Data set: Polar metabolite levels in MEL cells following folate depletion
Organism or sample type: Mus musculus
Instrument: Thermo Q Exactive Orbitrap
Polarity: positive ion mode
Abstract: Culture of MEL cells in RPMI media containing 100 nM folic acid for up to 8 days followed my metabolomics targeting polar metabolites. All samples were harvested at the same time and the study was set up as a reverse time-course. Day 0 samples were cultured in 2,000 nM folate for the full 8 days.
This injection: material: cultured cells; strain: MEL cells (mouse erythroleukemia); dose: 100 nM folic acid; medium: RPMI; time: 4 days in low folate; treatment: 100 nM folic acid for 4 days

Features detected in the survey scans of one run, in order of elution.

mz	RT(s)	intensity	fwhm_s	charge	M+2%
124.039	1132	5.6e4	104	-	-
128.991	1134	1.8e5	12	-	-
129.002	1134	1.2e5	4	-	-
226.904	1134	7.2e4	9	-	-
263.146	1134	6.7e4	5	-	-
128.071	1134	6.1e4	259	-	-
319.895	1134	5.6e4	5	-	-
128.945	1135	3.0e5	19	-	-
128.914	1135	3.0e5	9	-	-
540.348	1135	8.4e4	4	-	-
185.092	1135	6.1e4	260	-	-
128.961	1137	5.3e5	6	-	-
484.895	1137	4.8e5	46	-	-
206.943	1137	2.6e5	19	-	-
286.928	1137	2.1e5	45	-	-
168.938	1137	1.9e5	9	-	-
102.055	1137	1.7e5	10	-	-
126.055	1137	1.2e5	197	-	-
550.815	1137	1.1e5	6	-	-
217.104	1137	8.6e4	13	-	-
256.058	1137	7.7e4	4	-	-
334.864	1137	6.1e4	9	-	-
274.885	1137	6.0e4	3	-	-
261.120	1137	5.7e4	4	-	-
113.107	1138	5.1e5	349	-	-
128.943	1138	2.3e5	10	-	-
268.893	1138	2.3e5	13	-	-
274.897	1138	2.1e5	4	-	-
292.907	1138	8.4e4	7	-	-
173.078	1138	7.6e4	9	-	-
340.853	1138	5.4e4	4	-	-
234.077	1139	5.0e5	46	-	-
128.904	1139	2.8e5	30	-	-
128.963	1139	2.6e5	6	-	-
234.933	1139	1.6e5	6	-	-
292.876	1139	1.5e5	11	-	-
487.365	1139	1.1e5	5	-	-
462.877	1139	9.1e4	17	-	-
398.872	1139	8.7e4	6	-	-
536.164	1139	8.3e4	6	-	-
332.868	1139	6.7e4	10	-	-
361.380	1139	6.2e4	4	-	-
128.993	1141	4.9e5	10	-	-
234.929	1141	4.8e5	9	-	-
678.784	1141	3.3e5	7	-	-
91.743	1141	2.0e5	7	-	-
602.848	1141	1.7e5	9	-	-
591.357	1141	1.7e5	6	-	-
520.339	1141	1.6e5	5	-	-
700.794	1141	1.5e5	4	-	-
358.880	1141	1.1e5	6	-	-
478.834	1141	1.1e5	4	-	-
467.843	1141	8.6e4	6	-	-
292.141	1141	5.4e4	4	-	-
747.829	1142	2.8e5	23	-	-
823.294	1142	2.0e5	7	-	-
846.746	1142	1.8e5	6	-	-
582.839	1142	1.5e5	7	-	-
235.015	1142	1.4e5	16	-	-
689.774	1142	1.4e5	10	-	-
529.357	1142	1.4e5	4	-	-
616.813	1142	1.2e5	10	-	-
70.315	1142	1.1e5	13	-	-
318.919	1142	9.8e4	10	-	-
316.905	1142	8.1e4	6	-	-
414.875	1142	7.8e4	6	-	-
360.890	1142	7.2e4	7	-	-
621.855	1144	4.1e5	26	-	-
700.766	1144	3.0e5	21	-	-
579.864	1144	2.7e5	27	-	-
234.902	1144	2.5e5	6	-	-
531.815	1144	1.2e5	7	-	-
540.849	1144	1.1e5	11	-	-
463.872	1144	1.0e5	11	-	-
274.885	1144	9.4e4	4	-	-
524.836	1144	8.3e4	3	-	-
275.061	1144	8.3e4	6	-	-
422.870	1144	7.0e4	4	-	-
261.130	1144	6.0e4	19	-	-
594.802	1145	6.7e5	23	-	-
605.791	1145	6.3e5	20	-	-
886.765	1145	5.9e5	21	-	-
128.915	1145	4.9e5	7	-	-
709.782	1145	4.1e5	23	-	-
106.971	1145	3.1e5	31	-	-
719.303	1145	2.4e5	16	-	-
678.814	1145	2.4e5	21	-	-
274.922	1145	2.3e5	10	-	-
340.903	1145	2.3e5	20	-	-
374.857	1145	2.0e5	16	-	-
784.746	1145	2.0e5	13	-	-
250.949	1145	1.9e5	9	-	-
128.969	1145	1.8e5	16	-	-
634.849	1145	1.7e5	17	-	-
356.913	1145	1.5e5	9	-	-
72.757	1145	1.5e5	18	-	-
70.754	1145	1.4e5	26	-	-
360.923	1145	1.1e5	9	-	-
526.831	1145	8.8e4	18	-	-
398.840	1145	7.4e4	6	-	-
82.088	1145	6.9e4	16	-	-
813.775	1147	7.2e5	18	-	-
517.864	1147	6.2e5	20	-	-
948.765	1147	5.7e5	23	-	-
625.786	1147	4.8e5	11	-	-
959.757	1147	4.1e5	24	-	-
615.813	1147	3.4e5	26	-	-
939.748	1147	3.0e5	10	-	-
572.819	1147	2.8e5	11	-	-
340.864	1147	2.5e5	18	-	-
475.873	1147	2.5e5	24	-	-
602.348	1147	2.3e5	17	-	-
792.292	1147	2.0e5	6	-	-
865.785	1147	1.9e5	14	-	-
234.822	1147	1.6e5	24	-	-
357.908	1147	1.2e5	18	-	-
604.821	1147	1.2e5	6	-	-
500.330	1147	1.1e5	6	-	-
360.896	1147	7.3e4	6	-	-
320.904	1147	4.5e5	27	-	-
380.849	1147	8.6e4	27	-	-
380.853	1147	6.1e4	13	-	-
656.801	1148	7.6e5	20	-	-
917.767	1148	7.2e5	20	-	-
866.758	1148	6.0e5	24	-	-
527.886	1148	5.4e5	24	1	-
740.783	1148	5.1e5	18	-	-
751.773	1148	3.8e5	20	-	-
739.813	1148	3.8e5	18	-	-
728.822	1148	3.6e5	18	-	-
812.304	1148	3.5e5	16	2	-
762.765	1148	3.5e5	18	-	-
717.831	1148	3.4e5	24	-	-
781.303	1148	3.3e5	20	-	-
447.347	1148	3.2e5	6	-	-
697.320	1148	3.0e5	21	-	-
613.339	1148	2.8e5	16	-	-
582.339	1148	2.6e5	13	-	-
717.330	1148	2.3e5	17	-	-
656.832	1148	2.2e5	14	-	-
102.974	1148	2.0e5	17	-	-
635.321	1148	1.9e5	20	-	-
510.851	1148	1.7e5	23	-	-
382.904	1148	1.6e5	20	-	-
127.969	1148	1.5e5	10	-	-
73.196	1148	1.3e5	17	-	-
70.315	1148	1.3e5	21	-	-
467.357	1148	1.2e5	13	-	-
77.642	1148	1.1e5	17	-	-
467.843	1148	1.1e5	3	-	-
467.343	1148	9.2e4	14	-	-
316.188	1148	9.0e4	29	-	-
73.196	1148	8.6e4	16	-	-
319.894	1148	8.5e4	6	-	-
518.366	1148	7.9e4	17	-	-
504.849	1148	7.6e4	13	-	-
499.827	1149	7.2e5	21	-	-
583.810	1149	5.9e5	18	-	-
950.738	1149	5.7e5	16	-	-
667.793	1149	5.5e5	23	-	-
297.921	1149	5.2e5	28	-	-
625.802	1149	5.0e5	16	-	-
932.703	1149	4.5e5	21	-	-
477.846	1149	4.4e5	21	2	-
793.765	1149	4.4e5	17	-	-
770.312	1149	4.2e5	21	-	-
317.916	1149	2.8e5	23	-	-
834.285	1149	2.8e5	14	-	-
633.348	1149	2.7e5	16	-	-
666.321	1149	2.7e5	21	2	-
739.312	1149	2.3e5	23	-	-
316.920	1149	2.2e5	22	-	-
484.843	1149	2.2e5	18	-	-
930.728	1149	2.1e5	10	-	-
308.885	1149	1.9e5	30	-	-
327.007	1149	1.3e5	6	-	-
119.089	1149	1.3e5	6	-	-
75.200	1149	1.2e5	13	-	-
498.356	1149	1.2e5	11	-	-
77.643	1149	1.1e5	17	-	-
352.900	1149	9.3e4	28	-	-
228.196	1149	8.1e4	7	-	-
400.903	1149	7.0e4	10	-	-
403.885	1150	5.8e5	27	-	-
382.879	1150	5.2e5	24	-	-
771.782	1151	7.6e5	13	-	-
354.895	1151	7.0e5	25	-	-
645.810	1151	6.7e5	24	-	-
937.776	1151	5.6e5	21	-	-
663.847	1151	5.5e5	20	-	-
448.850	1151	5.3e5	24	-	-
455.864	1151	4.9e5	20	-	-
897.756	1151	4.8e5	20	-	-
633.850	1151	4.4e5	24	-	-
705.837	1151	4.4e5	20	-	-
954.684	1151	3.9e5	24	-	-
910.721	1151	3.8e5	21	-	-
413.860	1151	3.8e5	14	-	-
870.702	1151	3.8e5	23	-	-
835.756	1151	3.7e5	23	-	-
298.922	1151	3.5e5	16	-	-
823.294	1151	3.5e5	13	2	-
908.745	1151	3.2e5	7	-	-
926.783	1151	3.1e5	17	-	-
624.329	1151	3.1e5	13	2	-
644.339	1151	3.0e5	23	-	-
655.330	1151	2.9e5	21	-	-
888.739	1151	2.8e5	17	-	-
750.301	1151	2.8e5	11	-	-
877.745	1151	2.6e5	10	-	-
970.746	1151	2.5e5	11	-	-
781.802	1151	2.5e5	9	-	-
571.347	1151	2.2e5	13	-	-
591.357	1151	2.2e5	11	-	-
677.311	1151	2.2e5	16	-	-
537.873	1151	2.0e5	9	-	-
854.795	1151	1.9e5	10	-	-
759.321	1151	1.9e5	14	2	-
773.756	1151	1.9e5	18	-	-
731.760	1151	1.9e5	6	-	-
708.812	1151	1.9e5	10	-	-
919.737	1151	1.9e5	10	-	-
72.758	1151	1.7e5	14	-	-
540.348	1151	1.5e5	9	-	-
423.880	1151	1.4e5	17	-	-
79.647	1151	1.2e5	16	-	-
70.753	1151	1.2e5	23	-	-
531.329	1151	1.2e5	4	-	-
251.944	1151	1.1e5	9	-	-
546.793	1151	1.0e5	20	-	-
80.085	1151	7.9e4	10	-	-
413.873	1151	4.3e5	24	-	-
404.886	1151	3.8e5	26	-	-
340.899	1151	9.1e4	27	-	-
968.775	1152	7.4e5	24	1	-
687.801	1152	7.3e5	18	-	-
842.802	1152	6.5e5	23	-	-
875.775	1152	6.4e5	21	-	-
393.863	1152	6.3e5	20	-	-
442.900	1152	5.5e5	26	1	-
170.950	1152	5.2e5	31	-	-
848.719	1152	4.8e5	17	-	-
509.850	1152	4.7e5	12	-	-
855.764	1152	4.4e5	17	-	-
990.757	1152	4.3e5	23	-	-
675.339	1152	4.0e5	14	-	-
865.284	1152	3.2e5	17	-	-
815.747	1152	2.9e5	13	-	-
711.755	1152	2.8e5	21	-	-
413.266	1152	2.1e5	30	1	-
542.321	1152	2.1e5	9	2	-
938.276	1152	1.9e5	6	-	-
795.737	1152	1.8e5	7	-	-
803.284	1152	1.6e5	7	-	-
740.814	1152	1.5e5	7	-	-
359.921	1152	1.4e5	24	-	-
401.898	1152	1.2e5	7	-	-
292.920	1152	1.1e5	6	-	-
79.646	1152	1.1e5	20	-	-
82.089	1152	1.0e5	10	-	-
456.366	1152	9.5e4	4	-	-
436.857	1152	8.9e4	4	-	-
340.909	1152	8.9e4	10	-	-
360.922	1152	7.1e4	11	-	-
378.879	1152	2.6e5	41	-	-
234.905	1154	6.7e5	33	-	-
686.329	1154	3.9e5	23	2	-
728.321	1154	3.4e5	16	-	-
111.092	1154	3.3e5	377	-	-
234.902	1154	2.8e5	7	-	-
340.860	1154	2.6e5	24	-	-
801.311	1154	2.2e5	18	-	-
846.746	1154	2.1e5	9	-	-
943.687	1154	1.8e5	9	-	-
487.366	1154	1.7e5	11	-	-
509.347	1154	1.5e5	12	-	-
422.884	1154	1.4e5	16	-	-
611.868	1154	1.3e5	9	-	-
170.096	1154	1.3e5	6	-	-
414.849	1154	1.2e5	14	-	-
425.365	1154	1.1e5	9	-	-
976.665	1154	1.1e5	7	-	-
531.815	1154	1.0e5	4	-	-
436.356	1154	9.7e4	9	-	-
275.031	1154	8.9e4	18	-	-
292.908	1154	7.8e4	3	-	-
332.868	1154	6.9e4	3	-	-
274.925	1154	1.9e5	7	-	-
380.854	1154	6.2e4	11	-	-
466.856	1155	7.3e5	23	-	-
398.884	1155	5.4e5	23	-	-
466.840	1155	5.2e5	20	-	-
778.828	1155	5.1e5	26	-	-
128.993	1155	5.0e5	18	-	-
655.831	1155	4.7e5	26	-	-
115.123	1155	3.9e5	370	-	-
444.873	1155	3.7e5	10	-	-
824.765	1155	3.4e5	18	-	-
360.877	1155	3.0e5	15	-	-
506.873	1155	2.7e5	7	-	-
91.743	1155	2.4e5	21	-	-
929.758	1155	2.1e5	7	-	-
444.850	1155	1.9e5	40	-	-
235.013	1155	1.6e5	11	-	-
602.849	1155	1.5e5	6	-	-
70.316	1155	1.2e5	10	-	-
380.841	1155	9.7e4	3	-	-
480.821	1155	9.4e4	18	-	-
446.813	1155	9.2e4	7	-	-
277.199	1155	7.9e4	6	-	-
341.050	1155	6.9e4	3	-	-
371.881	1155	1.6e5	21	-	-
212.032	1156	2.6e5	38	-	-
84.964	1156	1.9e5	17	-	-
307.896	1156	1.5e5	14	-	-
827.740	1156	1.4e5	10	-	-
418.871	1156	1.4e5	11	-	-
675.839	1156	1.2e5	6	-	-
75.200	1156	1.1e5	6	-	-
166.975	1156	8.4e4	16	-	-
261.121	1156	6.3e4	6	-	-
318.880	1157	1.4e5	9	-	-
130.159	1158	1.4e5	24	-	-
594.832	1158	1.1e5	10	-	-
359.896	1158	9.8e4	20	-	-
261.130	1158	8.6e4	7	-	-
77.643	1158	8.4e4	6	-	-
292.908	1158	7.2e4	17	-	-
128.961	1159	6.6e5	14	-	-
896.285	1159	2.6e5	9	-	-
128.964	1159	1.8e5	10	-	-
571.347	1159	1.5e5	6	-	-
634.849	1159	1.4e5	9	-	-
140.068	1159	1.4e5	17	-	-
529.357	1159	1.4e5	4	-	-
498.357	1159	1.2e5	6	-	-
550.869	1159	1.2e5	9	-	-
542.822	1159	9.6e4	4	-	-
75.200	1159	9.2e4	6	-	-
339.264	1159	7.6e4	3	-	-
316.905	1159	7.5e4	7	-	-
358.881	1159	6.9e4	4	-	-
414.270	1159	6.7e4	4	-	-
394.365	1159	5.7e4	7	-	-
128.962	1161	3.1e5	18	-	-
739.814	1161	2.1e5	6	-	-
498.830	1161	1.3e5	6	-	-
524.835	1161	9.2e4	6	-	-
528.835	1161	7.8e4	9	-	-
312.907	1161	2.5e5	42	-	-
162.953	1162	1.9e5	47	-	-
128.906	1164	2.2e5	4	-	-
128.943	1164	1.6e5	10	-	-
261.121	1164	6.0e4	4	-	-
540.348	1164	5.5e4	4	-	-
206.943	1165	3.0e5	20	-	-
128.993	1165	2.9e5	9	-	-
274.926	1165	1.3e5	7	-	-
274.790	1165	7.6e4	13	-	-
329.891	1165	7.1e4	4	-	-
256.058	1165	6.7e4	5	-	-
467.358	1165	6.3e4	3	-	-
128.914	1166	2.6e5	9	-	-
168.940	1166	1.6e5	7	-	-
112.112	1166	1.2e5	16	-	-
976.665	1166	9.0e4	6	-	-
180.964	1168	3.1e5	19	-	-
582.272	1168	1.0e5	20	-	-
378.905	1168	9.2e4	29	-	-
146.980	1169	1.0e5	20	-	-
218.949	1169	5.8e4	10	-	-
190.107	1169	5.7e4	10	-	-
113.107	1171	6.6e5	31	-	-
140.971	1171	6.0e5	22	-	-
202.921	1171	3.9e5	49	-	-
89.107	1171	2.8e5	24	-	-
72.081	1171	2.6e5	43	-	-
162.929	1171	2.3e5	23	-	-
172.133	1171	1.5e5	20	-	-
102.055	1171	1.5e5	17	-	-
114.091	1171	1.3e5	20	-	-
136.950	1171	1.2e5	12	-	-
186.944	1171	1.1e5	16	-	-
104.070	1171	1.1e5	20	-	-
102.128	1171	1.1e5	17	-	-
124.087	1171	9.2e4	12	-	-
90.091	1171	8.4e4	9	-	-
175.119	1171	8.4e4	7	-	-
84.044	1171	6.5e4	4	-	-
119.040	1171	6.3e4	10	-	-
136.076	1171	6.1e4	13	-	-
100.112	1171	5.9e4	13	-	-
136.021	1171	5.5e4	10	-	-
396.848	1172	7.1e5	10	1	-
128.959	1172	5.2e5	7	-	-
462.820	1172	4.9e5	10	1	-
568.784	1172	2.9e5	9	-	-
502.838	1172	2.3e5	8	-	-
144.982	1172	2.1e5	27	-	-
524.820	1172	1.8e5	7	-	-
